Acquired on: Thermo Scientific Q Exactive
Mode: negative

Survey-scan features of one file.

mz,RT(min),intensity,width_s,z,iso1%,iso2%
306.247,12.79,3.6e5,3,-,-,-
118.092,12.79,3.4e5,4,-,-,-
231.024,12.79,2.8e5,25,-,-,-
808.119,12.80,3.4e5,7,1,30,-
315.081,12.80,2.7e5,7,-,-,-
475.112,12.80,2.1e5,10,-,-,-
132.965,12.80,5.7e5,5,-,-,-
228.049,12.80,5.0e5,12,-,-,-
126.905,12.80,4.0e5,3,-,-,-
361.997,12.80,3.4e5,22,-,-,-
329.062,12.80,2.4e5,20,-,-,-
308.082,12.81,6.4e5,17,-,-,-
613.161,12.81,4.6e5,8,1,26,-
635.143,12.81,2.4e5,16,1,26,-
309.076,12.81,2.3e5,17,-,-,-
74.025,12.82,8.0e5,3,-,-,-
133.064,12.82,5.6e5,2,-,-,-
146.103,12.82,4.3e5,2,-,-,-
118.092,12.82,4.2e5,2,-,-,-
145.991,12.82,3.6e5,2,-,-,-
279.035,12.82,3.6e5,18,-,-,-
132.955,12.82,2.1e5,5,-,-,-
118.010,12.83,4.5e5,1,-,-,-
272.089,12.83,4.2e5,17,-,-,-
106.041,12.84,2.3e5,2,-,-,-
132.966,12.84,5.6e5,2,-,-,-
158.043,12.85,2.4e5,15,-,-,-
120.055,12.85,2.2e5,23,-,-,-
133.062,12.86,5.6e5,5,-,-,-
71.014,12.86,2.8e5,34,-,-,-
72.009,12.87,4.6e5,25,-,-,-
148.033,12.87,3.5e5,45,-,-,-
173.057,12.87,3.3e5,7,-,-,-
145.989,12.87,2.4e5,2,-,-,-
74.025,12.88,8.9e5,3,-,-,-
312.937,12.88,2.5e5,10,-,-,-
225.004,12.89,8.6e5,21,-,-,-
294.013,12.89,5.2e5,21,-,-,-
191.056,12.89,2.4e5,43,-,-,-
406.002,12.89,3.2e5,9,-,-,-
